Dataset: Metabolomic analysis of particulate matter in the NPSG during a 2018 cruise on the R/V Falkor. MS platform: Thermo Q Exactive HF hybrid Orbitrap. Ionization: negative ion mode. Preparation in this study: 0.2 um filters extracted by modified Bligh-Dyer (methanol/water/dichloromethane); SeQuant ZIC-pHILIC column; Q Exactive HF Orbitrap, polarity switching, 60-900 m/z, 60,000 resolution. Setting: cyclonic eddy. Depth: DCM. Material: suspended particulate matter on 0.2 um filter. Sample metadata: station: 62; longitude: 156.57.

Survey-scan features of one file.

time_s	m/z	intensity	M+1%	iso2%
327	311.169	9.6e4	-	-
327	125.899	8.6e4	-	-
328	299.150	1.5e5	-	-
328	119.034	1.3e5	-	-
328	247.082	1.2e5	-	-
328	96.008	8.0e4	-	-
330	115.075	4.0e5	-	-
330	61.036	2.7e5	-	-
330	135.944	2.6e5	-	-
330	301.166	1.3e5	-	-
330	151.039	8.4e4	-	-
332	86.024	3.9e5	-	-
332	65.997	3.8e5	-	-
332	134.035	3.0e5	-	-
332	61.027	3.0e5	-	-
332	108.019	1.2e5	-	-
334	117.055	1.1e5	-	-
335	60.870	5.6e5	-	-
335	290.133	1.5e5	-	-
335	127.075	1.2e5	-	-
335	449.240	1.1e5	-	-
335	123.044	9.1e4	-	-
335	169.050	8.2e4	-	-
336	64.000	1.4e5	-	-
336	215.165	1.3e5	-	-
337	203.056	9.1e4	-	-
338	105.045	6.4e5	-	-
338	118.040	6.0e5	-	-
338	171.067	5.8e5	-	-
338	121.051	5.4e5	-	-
338	131.035	5.3e5	-	-
338	61.017	5.1e5	-	-
338	157.051	5.0e5	-	-
338	148.051	4.2e5	-	-
338	147.067	3.6e5	-	-
338	133.051	3.6e5	-	-
338	186.078	3.4e5	-	-
338	146.072	2.6e5	-	-
338	144.056	2.4e5	-	-
338	90.009	1.8e5	-	-
338	137.940	1.1e5	-	-
338	191.056	1.0e5	-	-
340	273.099	2.9e5	-	-
340	151.039	1.1e5	-	-
340	185.045	9.1e4	-	-
340	158.007	8.5e4	-	-
341	87.008	5.0e5	-	-
341	335.172	3.5e5	-	-
341	347.172	3.0e5	-	-
341	219.124	2.5e5	-	-
341	329.161	1.4e5	-	-
341	122.060	8.1e4	-	-
342	235.119	3.8e5	-	-
342	61.027	2.6e5	-	-
342	178.072	2.3e5	-	-
342	287.114	1.9e5	-	-
342	131.083	1.7e5	-	-
342	301.130	1.6e5	-	-
342	111.044	1.4e5	-	-
342	357.192	9.9e4	-	-
342	150.055	9.5e4	-	-
342	321.156	9.4e4	-	-
342	146.024	8.8e4	-	-
342	60.870	6.0e5	-	-
342	405.214	1.5e5	-	-
342	319.140	1.5e5	-	-
342	60.974	1.4e5	-	-
342	260.122	1.4e5	-	-
342	61.008	1.2e5	-	-
342	361.188	1.2e5	-	-
342	287.151	9.9e4	-	-
342	343.177	8.2e4	-	-
343	134.035	3.2e5	-	-
343	198.078	1.5e5	-	-
343	60.978	1.1e5	-	-
343	166.050	1.1e5	-	-
343	255.088	7.6e4	-	-
344	116.071	2.3e5	-	-
344	227.092	1.6e5	-	-
344	200.173	1.3e5	-	-
344	389.219	1.1e5	-	-
344	125.060	9.3e4	-	-
345	193.072	8.8e4	-	-
345	130.087	7.9e4	-	-
345	419.193	7.5e4	-	-
346	177.076	5.9e5	-	-
346	122.967	1.0e5	-	-
346	108.019	9.6e4	-	-
348	60.980	1.3e5	-	-
348	317.125	1.2e5	-	-
349	61.005	1.5e5	-	-
349	293.125	1.3e5	-	-
349	199.134	1.0e5	-	-
349	189.040	8.8e4	-	-
350	243.160	1.3e5	-	-
350	365.182	1.0e5	-	-
350	349.151	8.2e4	-	-
350	117.091	7.3e4	-	-
351	96.008	9.4e4	-	-
351	220.090	8.5e4	-	-
